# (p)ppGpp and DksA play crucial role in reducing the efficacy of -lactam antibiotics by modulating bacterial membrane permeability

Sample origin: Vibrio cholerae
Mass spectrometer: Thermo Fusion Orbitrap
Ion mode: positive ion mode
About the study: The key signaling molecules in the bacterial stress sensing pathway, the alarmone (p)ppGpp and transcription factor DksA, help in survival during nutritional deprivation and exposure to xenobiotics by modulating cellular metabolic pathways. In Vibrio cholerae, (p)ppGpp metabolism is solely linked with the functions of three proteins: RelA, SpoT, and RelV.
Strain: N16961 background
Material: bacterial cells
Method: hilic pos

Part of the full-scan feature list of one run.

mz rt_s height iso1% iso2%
449.349 65 1.5e5 - -
394.352 65 1.3e5 - -
408.368 65 1.3e5 18 -
518.311 65 1.1e5 - -
395.367 65 1.1e5 - -
432.238 66 1.5e8 26 4
415.212 66 8.8e7 26 4
453.167 66 2.5e7 26 7
846.442 66 2.1e7 53 16
119.086 66 3.0e6 10 -
281.138 66 2.2e6 17 -
397.201 66 1.2e6 20 -
295.118 66 1.1e6 17 -
828.419 66 1.1e6 52 -
437.193 66 1.1e6 27 -
135.080 66 9.0e5 10 -
468.390 66 2.5e5 22 -
512.415 66 2.3e5 40 -
482.405 66 2.3e5 - -
434.636 66 2.2e5 - -
540.447 66 2.2e5 - -
429.860 66 2.2e5 - -
496.420 66 2.0e5 23 -
526.431 66 2.0e5 - -
438.379 66 1.9e5 28 -
584.473 66 1.8e5 - -
446.253 66 1.8e5 - -
424.364 66 1.7e5 - -
570.458 66 1.7e5 - -
372.347 66 1.6e5 - -
614.484 66 1.6e5 - -
277.107 66 1.4e5 - -
344.316 66 1.3e5 - -
412.973 66 1.3e5 - -
300.290 66 1.2e5 16 -
391.222 66 1.1e5 - -
489.318 66 1.1e5 - -
331.284 66 1.0e5 - -
118.065 66 1.0e5 - -
867.371 68 5.8e6 54 17
422.348 68 2.3e5 - -
556.442 68 2.0e5 29 -
432.349 68 1.8e5 - -
600.468 68 1.8e5 - -
658.510 68 1.3e5 - -
615.455 68 1.2e5 67 -
387.311 68 1.2e5 - -
571.429 68 1.2e5 55 -
516.295 68 1.2e5 - -
415.316 68 1.1e5 - -
133.065 68 1.0e5 - -
526.410 68 1.0e5 - -
272.258 70 4.5e5 17 -
488.301 70 2.3e5 27 -
238.099 70 1.8e5 - -
244.227 70 1.6e5 - -
316.285 70 1.5e5 - -
593.442 70 1.3e5 59 -
659.481 70 1.3e5 - -
681.494 70 1.3e5 71 -
725.521 70 1.2e5 19 -
637.468 70 1.2e5 90 -
645.466 70 1.0e5 55 -
703.508 70 1.0e5 88 -
473.265 72 6.0e6 28 4
460.269 72 1.6e6 28 4
311.258 72 4.9e5 20 -
511.303 72 3.9e5 - -
493.292 72 3.4e5 25 -
506.275 72 1.1e5 - -
448.233 72 1.1e5 - -
549.259 72 1.1e5 - -
485.287 73 1.2e6 25 -
467.277 73 9.6e5 23 -
483.272 73 5.7e5 24 -
465.261 73 3.8e5 23 -
523.243 73 3.2e5 - -
449.266 73 3.2e5 - -
313.274 73 1.9e5 22 -
521.228 73 1.8e5 - -
447.251 73 1.4e5 - -
316.212 75 6.8e5 16 -
112.896 75 1.7e5 - -
501.353 75 1.4e5 30 -
845.529 75 1.3e5 - -
332.280 77 1.6e5 - -
433.352 77 1.2e5 - -
529.385 77 1.1e5 - -
690.507 79 3.6e6 38 9
716.523 79 2.1e6 44 -
726.447 79 3.2e5 39 -
325.222 79 2.9e5 - -
728.463 79 2.2e5 - -
748.512 79 1.2e5 41 -
290.269 81 1.2e7 17 1
688.491 81 5.0e6 41 -
662.476 81 1.4e6 38 -
243.183 81 1.1e6 20 -
485.358 81 1.1e6 26 -
351.249 81 4.8e5 - -
660.460 81 4.7e5 - -
758.497 81 3.3e5 - -
521.335 81 2.8e5 - -
634.444 81 2.2e5 - -
399.358 81 1.7e5 - -
664.492 81 1.3e5 59 -
274.274 82 5.5e7 17 1
302.306 82 2.4e7 20 70
454.293 82 1.9e7 23 4
452.277 82 1.8e7 23 -
480.309 82 1.1e7 26 3
318.300 82 9.1e6 20 2
330.337 82 6.9e6 22 63
426.262 82 4.1e6 21 2
346.332 82 3.6e6 20 2
374.363 82 2.2e6 24 2
356.352 82 1.8e6 22 3
304.248 82 8.3e5 18 -
492.249 82 7.5e5 20 5
490.233 82 7.4e5 26 -
518.264 82 4.6e5 21 -
258.279 82 4.3e5 14 -
306.264 82 4.3e5 16 -
286.310 82 4.1e5 - -
424.246 82 3.9e5 - -
358.368 82 3.5e5 22 -
364.261 82 3.5e5 - -
482.324 82 3.2e5 - -
311.258 82 3.2e5 - -
400.379 82 3.1e5 - -
494.324 82 3.0e5 22 -
371.327 82 2.6e5 - -
362.327 82 2.6e5 - -
256.300 82 2.5e5 - -
334.295 82 2.5e5 - -
288.290 82 2.3e5 - -
356.256 82 2.3e5 - -
284.331 82 1.9e5 - -
464.217 82 1.8e5 27 -
436.282 82 1.8e5 - -
316.321 82 1.8e5 - -
337.105 82 1.7e5 - -
244.263 82 1.5e5 - -
372.347 82 1.2e5 23 -
354.337 82 1.2e5 - -
260.258 82 1.1e5 - -
474.259 82 1.0e5 - -
246.243 84 4.1e6 15 -
230.248 84 6.4e5 15 -
530.205 84 1.2e5 - -
528.189 84 1.1e5 - -
298.097 89 2.8e6 12 4
245.186 89 1.9e5 13 -
164.093 91 2.1e5 9 -
296.136 93 3.1e6 13 1
112.896 93 4.0e5 - -
114.893 93 1.3e5 - -
123.055 93 1.1e5 8 -
136.940 95 2.4e5 - -
330.337 102 9.7e5 22 -
79.021 102 6.2e5 2 5
302.306 103 3.9e6 19 1
346.332 103 2.9e5 19 2
754.926 105 1.1e5 - -
274.274 107 1.3e7 17 1
318.300 107 1.1e6 20 2
311.099 109 4.5e5 13 -
168.066 110 4.3e5 8 -
150.055 110 1.5e5 - -
733.996 116 3.2e5 - -
735.993 116 2.9e5 6 58
731.999 116 2.8e5 9 -
730.002 116 1.4e5 - -
262.238 118 1.4e5 15 -
218.212 119 1.5e6 13 1
480.309 121 5.8e5 26 3
452.277 123 8.7e5 23 -
454.293 125 1.1e6 24 3
426.262 126 2.3e5 19 3
332.331 130 3.6e5 25 3
130.086 131 1.0e5 8 -
550.063 133 1.4e5 - -
873.075 133 1.2e5 - -
713.067 135 4.1e6 8 80
711.070 135 3.4e6 8 -
717.061 135 1.8e6 6 42
709.073 135 1.8e6 8 -
432.238 135 7.0e5 26 4
338.050 135 5.7e5 - -
393.286 135 5.5e5 23 -
285.047 135 5.3e5 - -
340.047 135 4.7e5 - -
415.212 135 4.6e5 27 -
707.076 135 4.2e5 7 -
287.044 135 3.3e5 - -
283.050 135 3.3e5 - -
552.060 135 3.2e5 - -
336.053 135 2.9e5 - -
553.059 135 2.8e5 - -
554.057 135 2.7e5 55 39
